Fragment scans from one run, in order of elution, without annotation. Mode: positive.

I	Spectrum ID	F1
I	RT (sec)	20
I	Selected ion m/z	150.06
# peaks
104.053 | 100
133.032 | 78
102.055 | 26
150.058 | 15
105.963 | 8
87.027 | 7
84.045 | 4
100.112 | 3
113.964 | 2
85.029 | 2

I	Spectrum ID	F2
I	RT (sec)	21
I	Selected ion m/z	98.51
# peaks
87.005 | 100
96.010 | 8
90.948 | 7
81.070 | 4

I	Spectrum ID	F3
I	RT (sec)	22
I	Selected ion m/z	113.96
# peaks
90.948 | 100
113.964 | 70
108.959 | 7
86.061 | 5
91.058 | 3

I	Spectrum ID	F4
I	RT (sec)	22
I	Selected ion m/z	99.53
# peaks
88.005 | 100
97.010 | 35
81.070 | 25
87.005 | 6
83.086 | 5

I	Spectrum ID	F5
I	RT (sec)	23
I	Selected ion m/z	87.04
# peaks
87.045 | 100
87.005 | 11
87.100 | 3
87.092 | 1

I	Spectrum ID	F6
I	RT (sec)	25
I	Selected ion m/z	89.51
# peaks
87.005 | 100
87.506 | 3

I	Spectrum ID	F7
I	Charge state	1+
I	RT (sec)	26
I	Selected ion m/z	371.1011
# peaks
285.009 | 100
91.058 | 60
254.161 | 18
355.070 | 13
268.979 | 11
118.087 | 6
299.062 | 5
303.019 | 5
129.054 | 3
111.044 | 3

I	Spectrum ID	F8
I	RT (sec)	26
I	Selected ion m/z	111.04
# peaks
83.050 | 100
88.005 | 16
82.042 | 5
97.010 | 5

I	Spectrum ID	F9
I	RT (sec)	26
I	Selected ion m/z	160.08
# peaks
113.964 | 100
131.974 | 21
141.959 | 15
90.948 | 13
132.081 | 8
97.969 | 5
129.952 | 5
148.977 | 5
88.933 | 4
130.966 | 4

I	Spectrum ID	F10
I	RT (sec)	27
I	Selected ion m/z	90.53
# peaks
88.005 | 100
88.024 | 20
87.005 | 6
84.946 | 5

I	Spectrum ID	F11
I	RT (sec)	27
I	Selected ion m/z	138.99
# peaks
115.970 | 100
121.029 | 18
97.960 | 12
116.972 | 10
114.971 | 5
113.964 | 5
128.987 | 4
93.070 | 3
83.050 | 2
97.065 | 2

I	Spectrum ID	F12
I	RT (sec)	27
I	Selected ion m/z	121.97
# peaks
116.966 | 100
80.946 | 97
98.956 | 25

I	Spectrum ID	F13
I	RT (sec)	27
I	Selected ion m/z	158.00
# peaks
125.003 | 100
106.992 | 97
97.008 | 29
111.969 | 8
158.003 | 5
102.092 | 5

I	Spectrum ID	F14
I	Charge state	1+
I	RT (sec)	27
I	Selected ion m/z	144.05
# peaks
144.048 | 100
84.960 | 32
116.972 | 24
114.957 | 7
126.037 | 6
113.030 | 6
115.964 | 4
98.060 | 4
117.980 | 4
102.971 | 3

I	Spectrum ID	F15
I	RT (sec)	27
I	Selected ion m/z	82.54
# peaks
80.035 | 100

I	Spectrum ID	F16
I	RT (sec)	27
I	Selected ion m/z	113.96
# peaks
90.948 | 100
113.964 | 74
108.959 | 5
91.058 | 3
96.081 | 3

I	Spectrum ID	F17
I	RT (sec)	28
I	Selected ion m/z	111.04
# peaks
83.050 | 100
88.005 | 20
82.042 | 5
97.010 | 4
87.005 | 3
93.070 | 2

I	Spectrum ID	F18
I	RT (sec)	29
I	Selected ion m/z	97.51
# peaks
86.007 | 100
90.948 | 21
88.953 | 10

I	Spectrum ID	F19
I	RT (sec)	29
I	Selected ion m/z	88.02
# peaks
86.007 | 100
88.022 | 61

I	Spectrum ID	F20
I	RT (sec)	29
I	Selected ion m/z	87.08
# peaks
87.081 | 100
85.007 | 13

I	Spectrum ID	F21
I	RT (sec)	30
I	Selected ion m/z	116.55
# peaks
80.946 | 100
105.039 | 75
96.033 | 44
98.956 | 38
115.007 | 35
93.037 | 32
114.044 | 17
97.008 | 13
82.018 | 12
98.006 | 12

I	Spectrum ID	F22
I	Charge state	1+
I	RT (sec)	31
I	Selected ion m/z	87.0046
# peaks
87.005 | 100
87.045 | 53
87.081 | 17
87.092 | 8

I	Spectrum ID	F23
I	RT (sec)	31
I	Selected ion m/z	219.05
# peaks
191.059 | 100
133.017 | 60
219.054 | 31
189.043 | 24
151.028 | 20
115.007 | 19
209.070 | 19
173.048 | 9
131.002 | 8
112.991 | 8

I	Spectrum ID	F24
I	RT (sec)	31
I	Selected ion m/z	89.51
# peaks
87.005 | 100
87.506 | 3

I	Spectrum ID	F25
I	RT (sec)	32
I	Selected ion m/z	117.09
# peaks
80.946 | 100
105.039 | 41
98.956 | 30
84.960 | 26
96.034 | 17
115.007 | 13
114.044 | 10
89.060 | 5
104.977 | 3
113.964 | 3

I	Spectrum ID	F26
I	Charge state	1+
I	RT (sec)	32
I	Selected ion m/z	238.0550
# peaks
156.997 | 100
215.039 | 83
197.029 | 74
116.966 | 38
142.982 | 25
171.013 | 24
80.946 | 9
154.982 | 8
179.018 | 6
192.102 | 5

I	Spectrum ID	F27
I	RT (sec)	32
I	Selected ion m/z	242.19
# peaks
225.160 | 100
242.186 | 36
197.165 | 15
141.102 | 11
84.081 | 7
169.097 | 5
129.102 | 5
86.097 | 3
112.076 | 2
113.034 | 2

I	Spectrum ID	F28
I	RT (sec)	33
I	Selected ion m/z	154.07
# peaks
130.982 | 100
105.039 | 65
96.034 | 16
116.966 | 16
114.044 | 10
125.054 | 8
133.017 | 5
112.972 | 3
134.059 | 3
80.946 | 3

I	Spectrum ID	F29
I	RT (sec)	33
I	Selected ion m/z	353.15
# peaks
219.054 | 100
191.059 | 32
237.064 | 11
307.143 | 11
209.069 | 6
189.044 | 4
173.049 | 3
133.017 | 2

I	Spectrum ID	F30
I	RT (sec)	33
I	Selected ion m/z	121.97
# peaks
116.966 | 100
80.946 | 98
98.956 | 25

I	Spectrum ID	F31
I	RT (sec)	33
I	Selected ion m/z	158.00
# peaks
125.003 | 100
106.992 | 90
97.008 | 26
111.969 | 7
158.004 | 5
102.092 | 4

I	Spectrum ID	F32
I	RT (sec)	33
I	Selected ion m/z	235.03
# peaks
207.031 | 100
130.979 | 61
205.016 | 48
148.990 | 46
187.005 | 21
146.974 | 18
224.899 | 11
113.964 | 10
189.021 | 9
164.985 | 4

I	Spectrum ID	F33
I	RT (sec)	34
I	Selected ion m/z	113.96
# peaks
90.948 | 100
113.964 | 74
108.959 | 6
91.058 | 4
96.081 | 3
105.039 | 2

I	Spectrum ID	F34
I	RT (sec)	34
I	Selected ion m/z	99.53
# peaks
88.005 | 100
97.010 | 30
81.070 | 19
80.946 | 19
87.005 | 6
83.086 | 4
81.946 | 2

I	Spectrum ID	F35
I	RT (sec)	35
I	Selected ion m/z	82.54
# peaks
80.035 | 100

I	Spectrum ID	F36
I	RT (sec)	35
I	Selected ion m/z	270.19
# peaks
211.144 | 100
270.192 | 97
253.165 | 22
183.149 | 15
246.881 | 5
210.160 | 5
182.165 | 3
98.061 | 3
218.888 | 2

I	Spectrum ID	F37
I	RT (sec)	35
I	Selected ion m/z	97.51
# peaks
86.007 | 100
90.948 | 23
88.953 | 8
95.012 | 3

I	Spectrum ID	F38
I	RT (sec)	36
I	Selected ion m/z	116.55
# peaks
80.946 | 100
105.039 | 64
96.034 | 30
98.956 | 29
93.037 | 18
115.007 | 15
97.008 | 9
114.044 | 8
82.018 | 5
87.028 | 3

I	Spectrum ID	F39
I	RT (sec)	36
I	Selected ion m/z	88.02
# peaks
86.007 | 100
88.022 | 55
85.007 | 9
80.086 | 7

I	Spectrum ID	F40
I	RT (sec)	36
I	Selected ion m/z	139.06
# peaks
139.058 | 100
115.970 | 75
95.069 | 14
121.029 | 9
97.960 | 9
121.076 | 9
116.972 | 6
121.048 | 6
109.076 | 3
114.971 | 3

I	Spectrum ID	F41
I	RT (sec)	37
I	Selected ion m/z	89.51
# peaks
87.005 | 100
87.506 | 3

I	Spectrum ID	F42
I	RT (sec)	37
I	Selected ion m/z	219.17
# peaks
191.059 | 100
203.143 | 64
189.043 | 46
195.943 | 44
133.017 | 42
209.070 | 26
151.028 | 18
112.991 | 14
173.049 | 13
115.007 | 11

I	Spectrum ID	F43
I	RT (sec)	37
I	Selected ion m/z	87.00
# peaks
87.005 | 100
87.045 | 41
87.092 | 6
87.081 | 2

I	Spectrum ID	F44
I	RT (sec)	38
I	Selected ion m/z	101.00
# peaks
83.050 | 100
89.003 | 63
98.008 | 23
82.943 | 13
90.001 | 11
101.004 | 3
82.012 | 2
99.007 | 2

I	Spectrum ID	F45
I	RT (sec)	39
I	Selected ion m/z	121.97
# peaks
116.966 | 100
80.946 | 87
98.956 | 23

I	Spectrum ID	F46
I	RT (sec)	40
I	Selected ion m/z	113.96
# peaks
90.948 | 100
113.964 | 66
108.958 | 6
91.058 | 3

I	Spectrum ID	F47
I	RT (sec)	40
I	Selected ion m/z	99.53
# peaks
88.005 | 100
97.010 | 29
81.070 | 20
80.946 | 19
87.005 | 7
83.086 | 4
81.945 | 4
90.948 | 3

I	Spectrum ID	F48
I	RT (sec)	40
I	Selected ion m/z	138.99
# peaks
115.970 | 100
121.029 | 13
97.960 | 12
116.972 | 7
95.069 | 4
114.971 | 3
126.044 | 3
93.070 | 2

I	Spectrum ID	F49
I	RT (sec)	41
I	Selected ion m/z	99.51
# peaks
88.005 | 100
97.010 | 29
80.946 | 21
81.070 | 18
87.005 | 7
83.086 | 4
90.948 | 3
81.946 | 3

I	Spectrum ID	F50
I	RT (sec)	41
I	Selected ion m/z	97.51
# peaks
86.007 | 100
90.948 | 27
88.953 | 4
95.012 | 4

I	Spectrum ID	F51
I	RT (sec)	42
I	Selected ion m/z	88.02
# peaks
88.022 | 100
86.007 | 99
85.007 | 20

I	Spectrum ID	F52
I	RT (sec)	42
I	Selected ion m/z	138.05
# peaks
114.971 | 100
96.961 | 14
94.065 | 8
84.960 | 6
116.966 | 3
120.045 | 3

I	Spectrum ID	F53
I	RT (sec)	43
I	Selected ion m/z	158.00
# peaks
125.003 | 100
106.992 | 90
97.008 | 29
111.969 | 15
102.092 | 7
158.003 | 4
130.065 | 3

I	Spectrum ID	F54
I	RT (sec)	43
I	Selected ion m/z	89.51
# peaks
87.005 | 100
87.506 | 4

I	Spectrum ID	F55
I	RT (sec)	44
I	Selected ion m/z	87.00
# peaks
85.007 | 100

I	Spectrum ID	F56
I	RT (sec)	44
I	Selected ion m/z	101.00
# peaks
83.050 | 100
89.002 | 69
98.008 | 20
82.943 | 13
90.001 | 6
99.006 | 4
80.946 | 3
86.049 | 3

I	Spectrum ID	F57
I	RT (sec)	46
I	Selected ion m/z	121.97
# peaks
116.966 | 100
80.946 | 92
98.956 | 23

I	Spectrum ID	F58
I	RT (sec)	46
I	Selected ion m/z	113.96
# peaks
90.948 | 100
113.964 | 73
108.959 | 6
91.058 | 5
96.081 | 3

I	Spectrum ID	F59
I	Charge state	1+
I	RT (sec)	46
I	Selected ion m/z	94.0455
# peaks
82.014 | 100
80.035 | 30
92.058 | 9
91.002 | 6

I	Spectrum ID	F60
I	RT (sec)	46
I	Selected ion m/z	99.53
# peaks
88.005 | 100
97.010 | 31
80.946 | 20
81.070 | 17
87.005 | 9
83.086 | 5
81.946 | 4

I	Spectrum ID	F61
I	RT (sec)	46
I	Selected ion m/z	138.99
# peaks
115.970 | 100
97.960 | 13
121.029 | 12
116.973 | 6
114.971 | 4
113.964 | 2
93.070 | 2

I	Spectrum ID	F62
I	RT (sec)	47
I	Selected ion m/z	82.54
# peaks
80.035 | 100
82.538 | 7

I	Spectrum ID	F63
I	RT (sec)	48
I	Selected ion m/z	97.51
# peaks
86.007 | 100
90.948 | 22
88.953 | 9

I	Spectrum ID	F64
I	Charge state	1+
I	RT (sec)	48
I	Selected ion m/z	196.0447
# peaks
116.966 | 100
173.029 | 38
139.982 | 11
98.956 | 8
80.946 | 6
171.013 | 5
130.982 | 4
153.998 | 3

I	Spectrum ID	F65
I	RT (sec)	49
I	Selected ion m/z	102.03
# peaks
97.008 | 100
88.024 | 27
91.001 | 9
90.002 | 8
85.029 | 6
84.053 | 6
94.919 | 5

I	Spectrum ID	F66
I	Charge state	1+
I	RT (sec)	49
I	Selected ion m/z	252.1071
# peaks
229.091 | 100
173.029 | 91
116.966 | 83
187.044 | 21
171.013 | 20
227.076 | 19
98.956 | 11
130.982 | 10
209.065 | 8
195.049 | 6

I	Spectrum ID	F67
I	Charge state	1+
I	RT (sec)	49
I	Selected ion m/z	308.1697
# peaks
285.154 | 100
229.091 | 67
173.029 | 59
243.107 | 29
116.966 | 25
283.138 | 18
251.112 | 17
227.076 | 15
209.065 | 14
211.080 | 13

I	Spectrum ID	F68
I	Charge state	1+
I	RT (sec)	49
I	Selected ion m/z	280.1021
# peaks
144.961 | 100
201.023 | 23
116.966 | 21
148.095 | 14
126.950 | 10
147.092 | 8
257.086 | 8

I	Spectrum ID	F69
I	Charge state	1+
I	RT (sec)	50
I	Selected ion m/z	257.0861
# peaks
144.961 | 100
116.966 | 23
201.024 | 18
140.068 | 12
126.951 | 10
257.087 | 4
200.919 | 4
228.913 | 3

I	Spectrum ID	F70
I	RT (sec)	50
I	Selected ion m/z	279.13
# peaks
147.092 | 100
149.023 | 16
143.965 | 16
200.027 | 4
115.970 | 4

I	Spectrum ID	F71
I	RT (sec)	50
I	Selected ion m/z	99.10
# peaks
87.005 | 100
88.005 | 55
81.070 | 53
80.946 | 29
97.010 | 18
90.948 | 10
96.010 | 5

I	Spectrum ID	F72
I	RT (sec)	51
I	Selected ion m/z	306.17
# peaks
283.158 | 100
227.096 | 64
171.033 | 55
241.112 | 29
114.971 | 23
281.143 | 19
249.116 | 16
225.080 | 15
207.070 | 15
209.085 | 11

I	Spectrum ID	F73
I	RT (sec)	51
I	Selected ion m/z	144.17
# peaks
84.960 | 100
116.972 | 68
114.956 | 19
88.113 | 12
115.963 | 11
117.980 | 10
98.962 | 9
102.970 | 9
113.964 | 8
132.967 | 8

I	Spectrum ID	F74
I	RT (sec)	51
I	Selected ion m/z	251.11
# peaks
228.095 | 100
172.032 | 85
115.970 | 77
105.070 | 43
170.017 | 20
186.048 | 20
226.079 | 18
129.986 | 10
234.113 | 9
114.971 | 8

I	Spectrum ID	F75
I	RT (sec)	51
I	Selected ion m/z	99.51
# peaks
88.005 | 100
97.010 | 41
81.070 | 31
80.946 | 11
87.005 | 4
83.086 | 3

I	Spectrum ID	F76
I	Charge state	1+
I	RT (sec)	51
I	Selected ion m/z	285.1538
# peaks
173.029 | 100
229.091 | 93
285.153 | 83
116.966 | 57
243.106 | 30
251.111 | 25
171.013 | 23
227.075 | 21
187.044 | 18
209.066 | 18

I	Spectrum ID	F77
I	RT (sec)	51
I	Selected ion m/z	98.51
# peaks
87.005 | 100
96.010 | 9
90.948 | 5
81.070 | 3
80.946 | 3

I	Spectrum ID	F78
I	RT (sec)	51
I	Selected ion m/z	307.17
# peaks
284.158 | 100
228.095 | 63
172.032 | 52
242.111 | 29
115.970 | 21
194.944 | 19
282.142 | 18
226.080 | 17
250.116 | 16
208.069 | 12

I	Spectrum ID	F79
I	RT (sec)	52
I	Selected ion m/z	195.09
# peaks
195.088 | 100
115.970 | 57
172.033 | 20
138.066 | 16
138.986 | 6
97.960 | 5
177.164 | 5
163.075 | 4
114.971 | 4
129.986 | 2

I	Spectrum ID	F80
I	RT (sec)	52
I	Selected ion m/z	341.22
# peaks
285.154 | 100
229.091 | 53
173.029 | 32
243.106 | 17
116.966 | 15
227.075 | 11
211.081 | 11
251.112 | 11
283.138 | 10
171.013 | 9

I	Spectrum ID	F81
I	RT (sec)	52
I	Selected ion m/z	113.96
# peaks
90.948 | 100
113.964 | 64
108.959 | 7
91.058 | 3
96.081 | 3

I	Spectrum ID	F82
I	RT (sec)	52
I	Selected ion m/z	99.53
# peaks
88.005 | 100
97.010 | 36
81.070 | 26
87.004 | 9
80.946 | 7
83.086 | 3

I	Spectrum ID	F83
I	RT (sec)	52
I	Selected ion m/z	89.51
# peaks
87.005 | 100
87.506 | 2

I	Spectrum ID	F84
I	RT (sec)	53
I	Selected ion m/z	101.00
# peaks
83.050 | 100
89.002 | 61
98.008 | 22
82.942 | 5
90.001 | 4
84.089 | 4
99.006 | 3

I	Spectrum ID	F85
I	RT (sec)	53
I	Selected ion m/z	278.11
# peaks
142.966 | 100
199.028 | 27
114.971 | 21
124.955 | 9
255.091 | 8
196.019 | 3

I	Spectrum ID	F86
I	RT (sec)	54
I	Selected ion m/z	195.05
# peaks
115.970 | 100
172.032 | 37
138.066 | 22
138.986 | 9
114.971 | 9
177.164 | 8
97.960 | 6
170.017 | 6
163.075 | 4
129.985 | 3

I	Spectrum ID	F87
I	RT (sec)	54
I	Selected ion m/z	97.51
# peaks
86.007 | 100
90.948 | 46
88.953 | 6

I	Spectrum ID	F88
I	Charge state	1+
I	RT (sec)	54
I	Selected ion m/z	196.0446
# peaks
116.966 | 100
173.029 | 41
139.982 | 12
98.956 | 9
80.946 | 6
171.013 | 6
130.982 | 4
153.998 | 4
196.044 | 2

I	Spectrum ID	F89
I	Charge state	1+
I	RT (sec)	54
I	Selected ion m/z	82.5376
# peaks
80.035 | 100

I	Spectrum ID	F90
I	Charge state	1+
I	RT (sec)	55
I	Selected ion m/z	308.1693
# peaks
285.154 | 100
229.091 | 66
173.029 | 55
243.107 | 27
116.966 | 22
251.112 | 17
283.138 | 17
227.076 | 15
209.065 | 14
211.081 | 12

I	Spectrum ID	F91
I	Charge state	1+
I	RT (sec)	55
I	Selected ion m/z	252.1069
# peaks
229.091 | 100
173.029 | 84
116.966 | 82
171.013 | 21
227.076 | 20
187.044 | 19
130.982 | 11
209.065 | 7
185.029 | 6
98.956 | 6

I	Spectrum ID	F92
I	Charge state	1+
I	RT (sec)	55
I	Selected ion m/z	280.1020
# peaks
144.961 | 100
201.024 | 25
116.966 | 22
126.951 | 10
257.086 | 8

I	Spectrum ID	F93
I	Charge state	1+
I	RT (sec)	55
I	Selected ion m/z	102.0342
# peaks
97.008 | 100
88.024 | 37
90.002 | 9
85.030 | 7
84.045 | 6

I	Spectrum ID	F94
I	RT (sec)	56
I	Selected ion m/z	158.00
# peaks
125.003 | 100
106.992 | 89
97.008 | 31
111.969 | 19
102.092 | 8
158.003 | 5
139.963 | 2

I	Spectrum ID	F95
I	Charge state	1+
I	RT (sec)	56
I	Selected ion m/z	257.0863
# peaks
144.961 | 100
116.966 | 26
201.023 | 19
140.068 | 11
126.951 | 6
257.087 | 4
200.918 | 4
228.913 | 4

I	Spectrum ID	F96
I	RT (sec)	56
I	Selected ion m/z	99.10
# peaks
87.005 | 100
88.005 | 67
81.070 | 64
80.946 | 41
97.010 | 27
90.948 | 13
96.010 | 10

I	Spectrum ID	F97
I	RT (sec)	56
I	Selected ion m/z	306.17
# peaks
283.158 | 100
227.096 | 64
171.033 | 53
241.112 | 23
281.142 | 19
114.971 | 19
249.116 | 17
225.080 | 17
207.070 | 14
169.018 | 13

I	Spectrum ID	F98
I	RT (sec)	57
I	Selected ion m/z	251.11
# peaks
228.095 | 100
172.033 | 89
115.970 | 84
186.048 | 23
170.017 | 18
226.080 | 17
129.986 | 12
194.944 | 9
105.070 | 8
114.971 | 8

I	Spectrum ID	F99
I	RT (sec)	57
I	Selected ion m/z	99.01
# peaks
87.005 | 100
88.005 | 29
81.070 | 24
80.946 | 17
90.948 | 8
97.010 | 7
96.010 | 5

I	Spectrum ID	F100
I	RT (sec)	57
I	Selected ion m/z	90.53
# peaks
88.005 | 100
88.024 | 35
87.004 | 13
84.946 | 4

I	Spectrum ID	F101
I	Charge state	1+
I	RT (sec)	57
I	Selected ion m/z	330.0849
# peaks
194.943 | 100
176.933 | 14
251.007 | 13
212.954 | 4

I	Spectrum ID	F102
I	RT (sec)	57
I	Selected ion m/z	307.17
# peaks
284.158 | 100
228.095 | 59
172.032 | 53
242.111 | 28
194.944 | 18
282.142 | 18
115.970 | 17
250.115 | 17
226.080 | 14
210.084 | 12

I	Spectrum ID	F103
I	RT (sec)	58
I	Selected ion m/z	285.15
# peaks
229.091 | 100
173.029 | 99
285.154 | 98
116.966 | 47
243.107 | 26
227.076 | 22
187.045 | 21
209.065 | 19
251.112 | 19
211.080 | 18

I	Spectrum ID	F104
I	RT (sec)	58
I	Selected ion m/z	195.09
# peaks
195.087 | 100
115.970 | 72
172.032 | 30
138.066 | 13
138.986 | 7
114.971 | 5
177.164 | 5
97.960 | 5
170.017 | 4
163.075 | 3

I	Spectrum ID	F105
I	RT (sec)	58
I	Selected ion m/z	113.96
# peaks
90.948 | 100
113.964 | 61
108.959 | 7
91.058 | 3
96.081 | 2

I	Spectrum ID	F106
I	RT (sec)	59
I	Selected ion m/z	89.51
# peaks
87.005 | 100
87.506 | 2

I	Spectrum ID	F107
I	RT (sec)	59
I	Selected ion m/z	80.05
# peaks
80.050 | 100
80.025 | 27
80.021 | 10

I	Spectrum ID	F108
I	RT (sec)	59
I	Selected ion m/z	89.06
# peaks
87.005 | 100

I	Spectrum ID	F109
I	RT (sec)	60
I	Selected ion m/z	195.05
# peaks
115.970 | 100
172.032 | 40
138.066 | 19
138.986 | 11
114.971 | 7
177.164 | 7
97.960 | 6
170.017 | 6
163.076 | 5
153.002 | 5

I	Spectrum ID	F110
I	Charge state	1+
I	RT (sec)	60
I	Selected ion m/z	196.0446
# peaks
116.966 | 100
173.029 | 41
139.982 | 12
98.956 | 11
80.946 | 7
171.013 | 6
153.998 | 4
130.982 | 4

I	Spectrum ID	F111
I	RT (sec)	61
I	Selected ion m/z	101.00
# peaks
83.050 | 100
89.002 | 44
98.008 | 17
90.001 | 5
82.942 | 4
84.089 | 4
83.086 | 3
81.964 | 3

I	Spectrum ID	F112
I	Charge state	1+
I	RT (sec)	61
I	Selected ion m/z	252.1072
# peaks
229.091 | 100
173.029 | 87
116.966 | 80
171.013 | 21
187.044 | 19
227.076 | 19
130.982 | 11
209.065 | 7
98.956 | 7
195.050 | 6

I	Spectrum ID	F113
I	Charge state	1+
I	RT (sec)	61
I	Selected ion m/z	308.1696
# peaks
285.154 | 100
229.091 | 65
173.029 | 57
243.107 | 27
116.966 | 23
283.138 | 17
251.112 | 16
227.076 | 15
209.065 | 14
211.081 | 13

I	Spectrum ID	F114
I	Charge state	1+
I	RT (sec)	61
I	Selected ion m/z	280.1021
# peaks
144.961 | 100
201.024 | 24
116.966 | 22
126.951 | 11
257.086 | 8

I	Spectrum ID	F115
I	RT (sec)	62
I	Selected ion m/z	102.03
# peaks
97.008 | 100
88.024 | 59
84.053 | 11
91.001 | 11
90.001 | 9
85.029 | 6

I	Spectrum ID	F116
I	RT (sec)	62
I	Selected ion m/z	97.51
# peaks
86.007 | 100
90.948 | 39
88.953 | 4

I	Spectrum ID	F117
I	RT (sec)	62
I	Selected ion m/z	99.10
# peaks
87.005 | 100
88.005 | 62
81.070 | 49
80.946 | 27
97.010 | 19
90.948 | 11
96.010 | 5

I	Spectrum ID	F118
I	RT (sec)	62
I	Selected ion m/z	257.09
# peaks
144.961 | 100
116.966 | 21
201.024 | 19
140.068 | 14
126.951 | 9
200.919 | 5
257.087 | 3
228.915 | 2

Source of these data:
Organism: Streptomyces albus
Acquired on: Q Exactive
Preparation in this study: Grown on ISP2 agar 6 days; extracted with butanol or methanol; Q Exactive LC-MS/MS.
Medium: ISP2 agar
Strain: J1074
Time: 6 days
Study: Streptomyces albus J1074
